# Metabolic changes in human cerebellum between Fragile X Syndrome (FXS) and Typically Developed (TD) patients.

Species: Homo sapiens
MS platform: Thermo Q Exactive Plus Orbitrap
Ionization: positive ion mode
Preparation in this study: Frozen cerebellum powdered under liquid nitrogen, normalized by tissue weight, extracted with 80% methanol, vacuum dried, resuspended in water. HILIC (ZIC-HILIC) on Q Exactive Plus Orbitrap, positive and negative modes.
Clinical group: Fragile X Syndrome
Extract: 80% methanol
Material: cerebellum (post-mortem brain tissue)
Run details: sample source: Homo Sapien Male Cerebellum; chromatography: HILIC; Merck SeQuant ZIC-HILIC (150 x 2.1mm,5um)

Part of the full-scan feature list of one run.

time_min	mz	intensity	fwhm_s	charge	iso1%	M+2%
0.18	144.982	1.2e6	19	-	-	-
0.20	92.037	4.7e5	38	-	-	-
0.22	72.081	1.8e6	7	-	-	-
0.22	131.162	3.3e5	12	-	-	-
0.25	88.076	4.5e6	20	-	-	-
0.25	139.123	6.0e5	15	-	-	-
0.25	95.061	3.4e5	16	-	-	-
0.25	75.100	2.7e5	6	-	-	-
0.35	90.092	4.4e5	20	-	-	-
0.37	130.159	4.5e6	13	-	-	-
0.40	75.100	2.5e5	10	-	-	-
0.40	89.079	2.4e5	19	-	-	-
0.42	122.081	1.8e6	15	-	-	-
0.54	130.159	5.9e6	6	-	-	-
0.57	111.092	1.1e6	13	-	-	-
0.57	139.123	5.3e5	10	-	-	-
0.57	215.154	2.2e5	10	-	-	-
0.59	88.076	4.9e6	7	1	5	-
0.59	122.081	1.9e6	10	-	-	-
0.59	115.123	1.2e6	10	-	-	-
0.59	95.061	3.2e5	10	-	-	-
0.62	90.092	4.4e5	23	-	-	-
0.64	88.076	5.0e6	12	1	5	-
0.64	139.123	5.2e5	15	-	-	-
0.66	144.982	1.3e6	6	-	-	-
0.66	146.980	5.8e5	6	-	-	-
0.69	74.097	5.2e6	25	1	5	-
0.71	130.159	8.2e6	10	1	9	-
0.76	95.061	3.1e5	9	-	-	-
0.83	122.081	2.0e6	15	-	-	-
0.83	104.071	2.8e5	7	-	-	-
0.93	111.092	8.0e5	18	-	-	-
0.96	104.071	3.0e5	6	-	-	-
1.03	113.108	5.2e6	29	-	-	-
1.03	74.097	4.8e6	7	1	5	-
1.03	115.123	1.2e6	29	-	-	-
1.08	111.092	8.1e5	12	-	-	-
1.10	75.100	2.1e5	6	-	-	-
1.13	92.037	4.4e5	25	-	-	-
1.13	95.061	3.3e5	16	-	-	-
1.23	74.097	5.3e6	10	1	4	-
1.23	139.123	4.7e5	29	-	-	-
1.23	90.092	4.6e5	31	-	-	-
1.30	74.097	4.5e6	6	1	5	-
1.30	92.037	3.9e5	9	-	-	-
1.32	144.982	1.2e6	9	1	5	45
1.32	111.092	9.2e5	7	-	-	-
1.32	89.080	2.6e5	100	-	-	-
1.37	122.081	2.4e6	10	-	-	-
1.37	104.071	3.1e5	18	-	-	-
1.40	88.076	5.2e6	10	-	-	-
1.40	171.113	1.3e6	22	-	-	-
1.40	115.123	1.2e6	45	-	-	-
1.40	111.092	7.9e5	20	-	-	-
1.40	92.037	4.6e5	13	-	-	-
1.40	90.092	4.5e5	29	-	-	-
1.40	136.022	2.6e5	170	-	-	-
1.44	88.076	4.9e6	6	-	-	-
1.47	95.061	3.4e5	15	-	-	-
1.54	122.081	2.2e6	10	-	-	-
1.54	130.159	1.8e6	20	-	-	-
1.57	95.061	3.4e5	10	-	-	-
1.59	171.113	1.2e6	10	-	-	-
1.64	171.149	3.2e6	63	-	-	-
1.64	122.081	2.4e6	19	-	-	-
1.64	92.037	4.4e5	7	-	-	-
1.66	144.982	9.2e5	6	-	-	-
1.66	146.980	4.3e5	6	-	-	-
1.69	74.097	4.9e6	32	-	-	-
1.69	111.092	7.6e5	7	-	-	-
1.69	139.123	4.3e5	23	-	-	-
1.69	118.123	2.5e5	182	1	10	-
1.74	88.076	4.6e6	6	-	-	-
1.76	139.123	4.7e5	16	-	-	-
1.86	532.355	2.5e5	9	1	31	-
1.86	836.543	2.1e5	12	1	59	24
1.88	628.195	4.0e5	9	1	53	37
1.88	702.213	3.3e5	10	1	59	41
1.88	776.232	2.0e5	10	1	74	55
1.91	708.512	7.8e5	10	1	55	12
1.91	790.559	3.6e5	13	1	47	14
1.91	554.176	3.5e5	9	1	54	32
1.91	663.453	3.5e5	10	-	-	-
1.91	371.101	2.8e5	10	1	34	15
1.91	680.480	2.3e5	13	1	55	15
1.93	90.092	3.9e5	28	-	-	-
1.93	297.082	2.0e5	9	-	-	-
1.96	122.081	2.0e6	6	-	-	-
1.98	393.286	4.0e6	10	1	23	3
1.98	421.317	1.5e6	10	1	25	4
1.98	376.259	1.3e6	10	1	19	3
1.98	449.349	2.3e5	10	1	33	-
2.03	74.097	3.9e6	10	-	-	-
2.10	183.078	4.5e5	9	1	9	-
2.13	171.113	1.2e6	10	-	-	-
2.13	309.227	2.0e5	9	1	15	-
2.15	122.081	2.4e6	18	-	-	-
2.18	144.982	1.8e6	6	-	-	-
2.18	146.980	7.1e5	6	-	-	-
2.20	74.097	4.1e6	25	-	-	-
2.20	111.092	7.1e5	10	-	-	-
2.20	95.061	3.1e5	6	-	-	-
2.20	251.185	2.7e5	7	-	-	-
2.23	139.123	4.3e5	19	-	-	-
2.23	496.340	3.5e5	10	1	26	-
2.27	130.159	1.3e6	15	-	-	-
2.30	146.980	1.3e6	6	-	-	-
2.30	244.191	4.3e5	7	1	14	-
2.30	226.180	3.7e5	9	1	19	-
2.30	289.248	2.1e5	7	-	-	-
2.37	245.186	4.0e5	9	1	15	-
2.37	344.228	2.2e5	7	-	-	-
2.40	74.097	3.6e6	10	-	-	-
2.40	92.037	4.1e5	9	-	-	-
2.40	300.202	3.0e5	7	-	-	-
2.40	265.155	2.4e5	7	-	-	-
2.42	74.097	3.6e6	6	-	-	-
2.42	122.081	2.9e6	10	-	-	-
2.42	171.113	1.6e6	16	-	-	-
2.42	231.170	1.6e6	7	1	11	-
2.42	302.196	5.7e5	6	1	20	-
2.42	239.149	5.3e5	7	-	-	-
2.42	366.139	4.4e5	9	1	15	-
2.42	104.071	4.1e5	63	-	-	-
2.42	919.492	2.9e5	9	2	91	-
2.42	239.139	2.6e5	10	1	14	-
2.42	446.259	2.2e5	4	-	-	-
2.45	657.235	1.2e6	9	1	28	8
2.45	274.092	5.7e5	9	1	12	-
2.45	292.103	3.6e5	9	1	10	-
2.45	195.123	3.3e5	15	-	-	-
2.47	185.128	3.8e5	13	1	10	-
2.49	88.076	4.8e6	10	-	-	-
2.49	74.097	4.4e6	9	-	-	-
2.49	333.169	2.4e5	92	1	12	-
2.52	115.123	1.2e6	20	-	-	-
2.52	130.159	1.2e6	7	-	-	-
2.52	111.092	6.8e5	28	-	-	-
2.52	95.061	4.1e5	19	-	-	-
2.52	87.092	3.3e5	66	-	-	-
2.52	129.102	2.9e5	152	-	-	-
2.54	90.092	4.2e5	25	-	-	-
2.57	144.982	7.9e5	6	-	-	-
2.57	92.037	4.8e5	7	-	-	-
2.57	146.980	4.0e5	6	-	-	-
2.62	130.159	1.3e6	34	-	-	-
2.64	113.108	5.3e6	97	1	7	-
2.64	171.113	1.6e6	22	-	-	-
2.66	88.076	5.1e6	18	1	5	-
2.66	122.081	2.8e6	22	-	-	-
2.71	74.097	4.4e6	18	-	-	-
2.71	139.123	4.1e5	23	-	-	-
2.84	74.097	4.4e6	7	1	5	-
2.86	88.076	4.7e6	12	-	-	-
2.86	92.037	4.3e5	18	-	-	-
2.88	74.097	4.5e6	15	1	5	-
2.88	90.092	4.1e5	6	-	-	-
2.93	206.139	3.1e5	19	1	12	-
2.98	92.037	3.9e5	7	-	-	-
3.03	90.092	4.0e5	22	-	-	-
3.06	104.071	3.3e5	10	-	-	-
3.10	202.180	6.7e5	18	1	10	-
3.10	95.061	3.3e5	7	-	-	-
3.13	92.037	4.6e5	13	-	-	-
3.15	130.159	1.1e6	9	-	-	-
3.18	74.097	4.3e6	9	-	-	-
3.18	265.118	6.3e5	38	1	16	-
3.20	111.092	7.7e5	35	-	-	-
3.20	139.123	4.5e5	22	-	-	-
3.20	155.154	3.1e5	41	-	-	-
3.23	123.055	1.5e7	10	1	6	-
3.25	171.113	1.3e6	34	-	-	-
3.25	114.111	2.9e5	10	-	-	-
3.25	178.123	2.2e5	67	1	14	-
3.28	74.097	4.4e6	10	-	-	-
3.28	115.123	1.1e6	20	-	-	-
3.28	95.061	3.4e5	15	-	-	-
3.28	89.079	2.2e5	20	-	-	-
3.30	139.123	4.4e5	15	-	-	-
3.35	92.037	4.5e5	7	-	-	-
3.37	88.076	4.9e6	9	-	-	-
3.37	153.066	2.9e5	18	1	8	-
3.40	122.081	2.7e6	23	-	-	-
3.40	104.071	3.9e5	12	-	-	-
3.40	203.139	3.1e5	32	-	-	-
3.42	250.093	2.7e5	13	1	11	-
3.45	87.092	2.6e5	20	-	-	-
3.47	115.123	1.1e6	6	-	-	-
3.47	75.100	2.1e5	13	-	-	-
3.49	92.037	4.5e5	10	-	-	-
3.49	128.082	2.3e5	16	-	-	-
3.52	157.170	4.1e5	35	1	12	-
3.57	74.097	4.4e6	20	-	-	-
3.57	111.092	7.2e5	28	-	-	-
3.57	104.071	3.6e5	13	-	-	-
3.62	92.037	4.1e5	12	-	-	-
3.62	95.061	3.2e5	23	-	-	-
3.62	146.980	2.5e5	9	-	-	-
3.64	74.097	4.0e6	20	-	-	-
3.67	122.081	2.6e6	12	-	-	-
